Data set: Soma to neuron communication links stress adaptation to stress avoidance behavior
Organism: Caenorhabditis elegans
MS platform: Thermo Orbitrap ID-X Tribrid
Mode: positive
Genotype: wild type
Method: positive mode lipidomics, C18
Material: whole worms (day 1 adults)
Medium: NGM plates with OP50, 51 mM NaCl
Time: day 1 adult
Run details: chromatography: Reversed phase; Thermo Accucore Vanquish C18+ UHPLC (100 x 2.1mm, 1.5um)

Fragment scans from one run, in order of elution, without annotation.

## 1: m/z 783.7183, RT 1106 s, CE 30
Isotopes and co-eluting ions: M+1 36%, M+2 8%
147.664	82.9
163.366	88.5
184.074	100.0
206.326	85.6
644.867	88.1

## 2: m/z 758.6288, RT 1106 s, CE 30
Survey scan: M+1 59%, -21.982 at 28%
81.070	44.8
91.054	92.4
93.069	83.8
95.085	100.0
117.069	59.1
123.116	58.1
147.117	68.5
154.154	47.4
184.074	89.3
283.941	49.4
287.239	52.2
437.365	59.4
439.377	91.8
617.540	55.9
713.267	47.9

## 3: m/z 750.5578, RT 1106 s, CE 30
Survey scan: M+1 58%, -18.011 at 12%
88.112	100.0
89.116	6.0
111.896	5.5
156.160	5.0
298.308	6.5
326.775	5.9

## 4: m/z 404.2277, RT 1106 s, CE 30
88.112	100.0
99.946	20.5
138.990	18.8
320.974	19.8

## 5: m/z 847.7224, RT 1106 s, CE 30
109.101	27.5
113.870	18.0
184.073	100.0
224.003	18.7
254.155	22.7
409.919	25.8
413.482	25.1

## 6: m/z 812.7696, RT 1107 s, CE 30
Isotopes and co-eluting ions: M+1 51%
88.112	100.0
164.008	23.7
184.074	43.0
512.919	24.0
649.615	23.4

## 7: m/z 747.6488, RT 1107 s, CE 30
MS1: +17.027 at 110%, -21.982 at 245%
89.059	13.2
123.116	10.1
158.006	7.3
184.074	9.4
409.000	7.8
469.233	7.3
747.648	100.0

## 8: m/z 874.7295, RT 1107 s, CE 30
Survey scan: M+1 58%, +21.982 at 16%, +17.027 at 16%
184.074	2.9
227.243	2.9
266.285	3.6
278.284	23.9
279.268	8.7
296.295	53.1
314.305	19.4
332.315	3.1
342.177	2.3
398.401	2.9
440.411	2.5
497.595	2.5
517.024	2.3
658.651	4.9
676.661	23.3
694.670	100.0
695.674	7.2
712.683	10.6

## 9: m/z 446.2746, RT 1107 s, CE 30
77.837	15.3
88.112	100.0
88.182	15.1
102.128	26.6
117.344	13.0
176.911	18.2

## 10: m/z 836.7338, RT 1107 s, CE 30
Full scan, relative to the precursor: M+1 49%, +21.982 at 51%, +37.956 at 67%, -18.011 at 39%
95.085	94.8
126.095	83.0
184.073	88.9
196.863	70.8
372.145	81.9
407.097	100.0
609.809	78.4

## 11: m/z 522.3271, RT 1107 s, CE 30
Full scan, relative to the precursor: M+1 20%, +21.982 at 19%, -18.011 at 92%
88.112	100.0
99.045	31.2
145.001	28.3
174.785	31.5
258.721	27.2
387.031	28.5
490.543	28.5

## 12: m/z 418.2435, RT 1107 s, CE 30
74.096	38.2
88.112	100.0
97.065	33.2
102.127	59.0
126.006	33.0
198.136	34.4

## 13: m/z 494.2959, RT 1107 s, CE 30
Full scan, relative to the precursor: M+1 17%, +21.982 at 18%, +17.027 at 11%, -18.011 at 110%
59.061	58.3
102.128	100.0
144.181	41.4
275.796	41.3
319.039	38.9
320.020	36.3

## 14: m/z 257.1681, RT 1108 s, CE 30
116.949	14.9
148.163	14.9
257.168	100.0

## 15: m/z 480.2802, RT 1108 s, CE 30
55.657	14.7
55.818	13.3
67.613	19.7
88.112	100.0
89.116	38.5
113.059	16.4
125.513	16.2
165.636	13.7
260.640	15.4

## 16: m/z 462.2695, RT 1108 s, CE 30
59.414	19.1
88.112	100.0
91.471	16.1
102.128	52.2
223.304	18.9
226.385	19.0
339.285	19.3

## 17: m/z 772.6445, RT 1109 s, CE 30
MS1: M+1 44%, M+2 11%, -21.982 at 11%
88.112	69.1
184.073	100.0
384.803	26.4
531.253	24.5
740.338	26.4

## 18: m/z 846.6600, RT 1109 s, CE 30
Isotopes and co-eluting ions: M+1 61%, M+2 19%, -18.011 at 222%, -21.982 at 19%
95.085	17.9
124.885	11.8
139.830	14.6
184.073	100.0
216.984	15.6
527.406	23.7
539.151	14.9

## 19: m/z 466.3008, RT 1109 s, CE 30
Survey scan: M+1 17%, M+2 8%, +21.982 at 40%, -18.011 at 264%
88.112	100.0
92.872	62.2
256.903	60.6
270.108	55.5
331.783	61.7

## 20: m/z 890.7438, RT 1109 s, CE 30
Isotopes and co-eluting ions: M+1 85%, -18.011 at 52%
123.960	18.8
173.831	16.6
184.073	100.0
270.875	20.3
293.212	34.5
501.750	17.4

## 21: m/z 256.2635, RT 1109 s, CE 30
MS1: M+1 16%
53.980	12.4
56.211	10.9
71.940	12.1
74.431	11.6
122.526	11.6
256.264	100.0

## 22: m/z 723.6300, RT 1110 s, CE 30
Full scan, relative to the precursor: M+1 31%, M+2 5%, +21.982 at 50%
78.455	100.0
134.399	98.4
682.944	93.7
705.484	97.9

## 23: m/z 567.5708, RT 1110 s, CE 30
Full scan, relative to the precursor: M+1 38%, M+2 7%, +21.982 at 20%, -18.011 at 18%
69.070	31.8
71.086	55.6
83.085	32.6
85.101	38.8
88.112	50.3
97.101	100.0
111.117	63.6
122.991	32.6
340.738	31.6

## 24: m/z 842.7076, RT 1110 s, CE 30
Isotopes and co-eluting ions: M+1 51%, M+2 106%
97.501	77.0
184.074	99.0
250.253	100.0
357.365	72.2

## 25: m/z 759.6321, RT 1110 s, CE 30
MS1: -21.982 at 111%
144.979	50.0
156.882	45.6
184.074	100.0
359.955	56.2
388.064	57.4
466.402	54.0
576.926	52.4

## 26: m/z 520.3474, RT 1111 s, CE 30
88.112	100.0
101.307	22.5
102.128	38.9
124.308	22.0
168.270	21.6
263.522	28.2
266.594	23.5
292.827	25.2

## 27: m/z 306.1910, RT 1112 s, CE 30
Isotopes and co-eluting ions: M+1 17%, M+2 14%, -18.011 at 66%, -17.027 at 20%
73.265	87.4
75.235	77.4
113.060	100.0
124.624	85.5
263.234	77.5

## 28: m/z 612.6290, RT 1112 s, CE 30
88.112	100.0
147.882	40.8
237.006	56.1
284.218	52.6

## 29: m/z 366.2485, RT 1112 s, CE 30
60.080	89.5
93.901	97.6
139.947	89.2
235.750	100.0
356.041	94.5

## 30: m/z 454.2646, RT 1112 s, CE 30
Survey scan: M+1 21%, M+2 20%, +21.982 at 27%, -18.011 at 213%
50.776	57.0
88.112	100.0
91.357	58.2
131.007	67.9
143.667	65.3
208.842	62.6
224.370	57.4

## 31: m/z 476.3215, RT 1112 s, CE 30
70.999	32.4
88.112	100.0
89.059	30.3
102.128	42.5
214.260	32.9
220.787	28.4
282.300	35.2
284.353	35.8
391.837	37.1

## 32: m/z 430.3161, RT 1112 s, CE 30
63.074	15.4
88.112	100.0
102.127	17.7
113.571	16.4
243.393	17.5

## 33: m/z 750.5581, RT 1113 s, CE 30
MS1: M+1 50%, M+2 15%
88.112	100.0
136.329	2.9
475.483	2.7

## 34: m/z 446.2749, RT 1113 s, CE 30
74.096	15.0
88.112	100.0
92.707	14.5
102.128	25.0
148.404	13.0
217.549	14.0

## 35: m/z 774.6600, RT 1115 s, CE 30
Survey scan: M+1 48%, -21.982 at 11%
88.112	18.7
92.621	18.7
97.635	22.4
110.316	17.8
117.286	18.1
184.073	100.0
291.568	18.0

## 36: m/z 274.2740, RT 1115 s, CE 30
101.059	10.2
274.274	100.0

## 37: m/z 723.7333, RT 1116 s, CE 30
85.028	8.3
88.112	100.0
92.115	9.7
376.372	9.2

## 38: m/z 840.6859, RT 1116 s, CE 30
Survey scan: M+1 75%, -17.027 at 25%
102.127	100.0
112.982	13.7
149.134	15.7
156.842	12.4
164.006	12.5
238.253	15.7
250.253	60.1
251.257	47.4

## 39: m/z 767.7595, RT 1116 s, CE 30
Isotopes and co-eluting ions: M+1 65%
88.112	24.4
102.127	100.0
157.755	12.2
274.744	11.9

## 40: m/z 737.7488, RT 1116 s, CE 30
87.034	20.6
102.127	100.0
476.531	19.8
637.855	19.2
